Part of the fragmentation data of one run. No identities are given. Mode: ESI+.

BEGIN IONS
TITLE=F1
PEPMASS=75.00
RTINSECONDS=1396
72.0774 261
72.0416 38
70.0657 257
69.0459 147
67.0548 145
65.0387 142
61.0383 35
60.0789 69
60.0432 999
59.0500 692
56.0485 66
55.0535 197
54.0432 65
53.0387 288
51.0266 283
END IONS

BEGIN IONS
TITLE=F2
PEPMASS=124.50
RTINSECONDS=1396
122.0979 699
122.0640 277
121.0867 222
120.0824 636
115.0545 327
114.0977 324
111.0888 476
109.0813 579
109.0123 369
108.0850 999
107.0762 393
106.0666 207
92.0457 289
91.0536 337
81.0713 317
80.0496 294
79.0550 358
73.0661 346
70.0684 212
67.0471 498
65.0395 429
59.0487 272
END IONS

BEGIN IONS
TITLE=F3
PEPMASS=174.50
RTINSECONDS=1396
163.1456 153
163.1231 160
161.1308 251
158.1528 999
158.0928 265
157.0894 105
156.0821 156
152.1405 288
149.0215 124
137.1298 140
135.1123 257
133.1007 137
132.0751 103
131.0763 137
119.0836 104
117.0559 116
105.0713 104
95.0843 169
93.0675 195
91.0531 120
67.0533 137
55.0537 129
END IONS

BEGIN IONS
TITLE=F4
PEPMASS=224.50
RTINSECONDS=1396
221.1535 173
207.1725 999
205.1611 215
197.1863 585
191.1753 173
189.1629 864
179.1830 177
165.1620 226
163.1467 235
161.1355 148
149.0218 234
147.1136 193
137.0968 244
133.0993 549
119.0848 229
109.1003 271
95.0844 545
93.0697 211
81.0683 211
79.0524 238
67.0538 247
55.0534 249
END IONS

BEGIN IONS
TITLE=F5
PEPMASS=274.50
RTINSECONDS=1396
264.2394 306
263.2371 999
261.2267 173
246.2327 183
245.2266 697
219.2117 178
161.1314 192
149.1327 252
149.0231 609
147.1176 195
135.1178 155
133.1028 258
123.1165 238
119.0847 146
109.1006 187
95.0846 376
93.0668 146
83.0858 200
81.0696 554
79.0565 144
69.0703 175
67.0543 371
END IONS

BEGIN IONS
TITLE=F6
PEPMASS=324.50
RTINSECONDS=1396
313.2847 430
311.3133 369
310.3152 493
293.2855 298
285.2784 384
282.2556 643
281.2506 999
263.2387 283
245.2334 218
189.1694 191
185.1606 284
173.1314 183
165.1282 312
164.1533 178
135.1204 183
125.1342 254
109.1016 383
95.0873 255
81.0703 346
71.0860 325
57.0702 370
57.0348 264
END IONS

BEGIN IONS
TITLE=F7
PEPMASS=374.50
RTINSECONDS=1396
360.3211 80
359.3122 178
342.3087 164
341.3044 999
321.2433 43
285.2682 31
268.2736 50
267.2705 283
249.2538 38
95.0833 45
71.0841 46
57.0685 37
END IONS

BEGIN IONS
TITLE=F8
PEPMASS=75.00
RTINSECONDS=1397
72.0814 56
61.0419 234
60.0839 117
60.0462 651
59.0551 999
58.0652 51
55.0556 74
53.0439 110
53.0376 48
53.0007 110
51.0278 71
50.0156 71
END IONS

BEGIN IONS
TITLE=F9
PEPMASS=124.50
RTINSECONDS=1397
122.0968 455
120.0797 224
114.0895 257
110.0585 179
109.0106 323
108.0794 999
107.0745 195
106.0634 478
103.0555 192
93.0560 528
92.0476 346
91.0579 244
82.0627 187
80.0478 230
79.0524 519
78.0310 242
73.0634 191
66.0438 209
65.0384 304
59.0505 198
55.0542 369
51.0237 208
END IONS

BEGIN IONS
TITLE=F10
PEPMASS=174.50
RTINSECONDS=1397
172.1131 393
169.0862 167
165.1336 194
163.1330 261
162.0813 165
161.1356 463
158.1546 999
157.0839 162
152.1437 317
149.0269 195
134.0981 175
133.1047 148
130.0641 147
121.0967 283
107.0854 156
95.0821 188
93.0718 208
92.0501 154
91.0529 164
83.0841 146
81.0695 202
79.0565 238
END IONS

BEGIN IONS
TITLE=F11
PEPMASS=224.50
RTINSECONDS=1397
208.1781 229
207.1712 961
205.1558 287
197.1913 504
189.1633 999
187.1458 364
165.1625 300
163.1470 224
161.1267 413
151.1104 245
149.0245 365
147.1149 363
133.1015 299
123.1150 222
121.1000 449
119.0838 255
109.1023 382
105.0717 196
95.0850 456
93.0696 282
81.0699 412
67.0539 459
END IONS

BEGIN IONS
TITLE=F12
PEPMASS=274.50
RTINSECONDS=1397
263.2388 999
251.2043 153
246.2379 164
245.2278 692
207.1797 139
167.1473 190
161.1359 236
149.0255 592
147.1184 179
133.1029 161
123.1171 283
121.1018 149
119.0872 144
109.1033 145
97.1035 252
95.0865 348
83.0865 177
81.0710 291
71.0855 163
69.0704 222
67.0559 257
57.0715 204
END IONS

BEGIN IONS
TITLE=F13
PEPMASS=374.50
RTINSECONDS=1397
360.3266 40
359.3067 262
343.3170 39
342.3077 158
341.3043 999
281.2412 45
268.2772 34
267.2650 260
249.2593 50
135.1189 49
133.1047 36
95.0895 31
85.1025 39
81.0685 34
71.0890 36
57.0687 32
END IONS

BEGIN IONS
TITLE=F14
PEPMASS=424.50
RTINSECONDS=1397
419.3079 96
417.3553 480
415.3452 145
415.2519 96
406.3874 379
405.3518 189
403.3587 999
397.2919 94
391.3386 650
389.3353 463
329.2454 341
185.0974 255
145.1000 85
109.0983 147
95.0873 183
71.0885 40
69.0714 177
END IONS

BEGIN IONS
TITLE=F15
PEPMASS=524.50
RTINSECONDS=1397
521.4125 373
520.4198 272
519.4033 373
513.4459 196
510.4233 195
506.4366 243
505.4109 539
503.4161 220
503.3776 97
502.4016 340
501.3950 999
499.4501 97
495.4074 242
485.3894 48
469.3944 141
433.3208 45
381.3102 42
269.2264 142
223.1677 32
207.1702 31
111.0429 68
81.0685 39
END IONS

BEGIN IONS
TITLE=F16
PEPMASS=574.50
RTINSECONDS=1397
565.4558 91
564.4140 180
563.3990 364
561.4798 999
561.4019 120
559.4651 272
558.4445 60
557.4405 120
547.4136 179
545.4128 177
529.4356 645
509.4570 171
317.2693 45
279.2327 127
123.1181 56
END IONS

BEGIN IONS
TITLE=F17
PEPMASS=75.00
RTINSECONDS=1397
72.0807 366
72.0455 90
70.0652 90
69.0424 446
65.0386 87
61.0286 83
60.0825 41
60.0438 999
59.0511 762
56.0509 199
55.0537 238
53.0354 195
END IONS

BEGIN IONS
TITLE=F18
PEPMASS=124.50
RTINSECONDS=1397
122.0929 999
121.0926 277
109.0976 150
109.0107 340
108.0789 414
107.0682 523
106.0640 597
105.0211 147
104.0508 147
96.0378 141
91.0558 173
81.0708 372
79.0557 385
78.0361 127
77.0401 557
73.0655 186
72.0796 276
69.0674 135
59.0473 250
55.0522 148
53.0380 131
51.0263 194
END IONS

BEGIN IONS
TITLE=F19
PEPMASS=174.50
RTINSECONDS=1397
172.0984 148
167.1465 120
163.1203 198
162.1274 183
161.1331 366
159.1515 129
158.1554 999
158.0940 129
152.1455 153
149.0187 176
135.1141 204
133.0986 131
132.0838 188
119.0870 271
109.1065 162
96.0807 161
95.0868 171
93.0723 278
81.0708 269
69.0713 129
67.0552 254
55.0532 153
END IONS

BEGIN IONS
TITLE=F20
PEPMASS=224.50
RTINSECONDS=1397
221.1584 175
207.1761 999
205.1619 190
197.1934 240
191.1799 153
189.1675 682
179.1800 325
175.1495 206
161.1323 282
161.0760 149
149.0256 199
147.1183 305
133.1027 350
123.1204 189
121.1024 228
119.0858 161
109.1030 193
105.0700 197
95.0864 282
93.0725 164
81.0711 253
67.0554 230
END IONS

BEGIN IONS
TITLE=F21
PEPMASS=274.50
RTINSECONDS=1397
264.2448 225
263.2387 999
251.2042 156
245.2272 336
207.1728 121
175.1592 129
167.1430 138
165.1248 171
161.1324 136
149.1358 169
149.0218 360
147.1175 146
137.1305 146
133.1015 191
123.1187 134
111.1174 141
109.1016 214
95.0857 514
83.0866 147
81.0711 382
69.0708 184
67.0554 240
END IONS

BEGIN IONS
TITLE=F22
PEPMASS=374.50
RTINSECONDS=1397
371.2977 49
362.3049 73
361.2815 97
360.3212 48
359.3086 218
359.2578 73
343.3065 47
342.3069 107
341.2999 999
285.2899 151
267.2620 189
137.1368 68
123.1072 42
71.0861 32
57.0680 68
END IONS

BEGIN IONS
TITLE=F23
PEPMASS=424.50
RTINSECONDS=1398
417.3149 144
414.3575 288
413.3749 287
407.3759 428
405.3802 999
401.3324 566
391.3553 280
370.3214 136
95.0865 416
69.0717 59
END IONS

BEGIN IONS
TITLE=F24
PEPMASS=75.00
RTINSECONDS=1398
72.0802 127
70.0633 125
69.0463 165
65.0385 120
61.0385 117
60.0463 503
59.0562 999
55.0581 37
53.0389 72
53.0008 36
51.0231 106
END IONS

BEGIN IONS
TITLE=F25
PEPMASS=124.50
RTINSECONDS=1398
122.0936 530
118.0628 345
108.0794 999
107.0696 396
106.0644 261
95.0861 281
95.0411 248
94.0640 493
93.0583 799
91.0588 549
83.0848 263
81.0694 344
78.0366 282
72.0797 597
69.0694 319
66.0408 464
65.0388 361
61.0392 325
60.0457 819
59.0493 541
56.0514 216
55.0543 261
END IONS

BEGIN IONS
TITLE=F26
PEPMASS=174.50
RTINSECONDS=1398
172.1013 157
170.0977 431
167.1552 136
165.1279 305
164.1065 135
163.1506 135
161.1362 201
158.1565 999
157.0845 165
152.1490 228
151.1173 162
149.0260 225
137.1312 154
135.1102 386
121.0927 377
119.0860 202
117.0598 171
109.1064 221
102.0903 241
97.0952 156
93.0730 152
55.0549 266
END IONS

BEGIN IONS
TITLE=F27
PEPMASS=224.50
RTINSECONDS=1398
220.1915 409
209.1977 221
207.1750 844
197.1905 822
190.1683 234
189.1660 999
169.1229 361
163.1479 354
149.1322 244
137.1340 325
137.0934 217
135.1152 233
123.1163 272
121.1035 306
119.0857 286
109.1046 257
95.0853 792
93.0656 521
81.0713 403
69.0701 231
67.0565 405
55.0542 367
END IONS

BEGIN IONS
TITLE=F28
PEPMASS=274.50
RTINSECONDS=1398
264.2404 299
263.2365 999
245.2249 756
179.1398 289
177.1584 285
163.1493 268
155.1422 198
151.1138 210
149.0245 713
135.1172 250
133.1014 293
123.1149 281
121.0993 223
119.0857 187
109.1027 351
97.1026 219
95.0863 568
83.0869 267
81.0700 385
71.0855 225
69.0708 216
67.0562 218
END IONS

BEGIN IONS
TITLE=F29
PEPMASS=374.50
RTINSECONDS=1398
360.3181 170
359.3160 177
343.3225 123
342.3102 187
341.3053 999
285.2738 107
268.2681 128
267.2688 262
215.1693 33
137.1299 35
135.1145 34
123.1156 54
95.0866 54
85.1048 48
81.0685 30
69.0700 37
END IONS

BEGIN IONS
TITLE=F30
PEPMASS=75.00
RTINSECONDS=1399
73.0629 121
72.0813 363
70.0662 149
69.0446 236
60.0823 165
60.0458 999
59.0585 905
55.0545 238
53.0368 103
53.0044 311
END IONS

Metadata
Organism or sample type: Homo sapiens
Mass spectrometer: TripleTOF 5600+
Clinical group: NASH without carcinoma
Material: serum
Method: SWATH positive mode
Study: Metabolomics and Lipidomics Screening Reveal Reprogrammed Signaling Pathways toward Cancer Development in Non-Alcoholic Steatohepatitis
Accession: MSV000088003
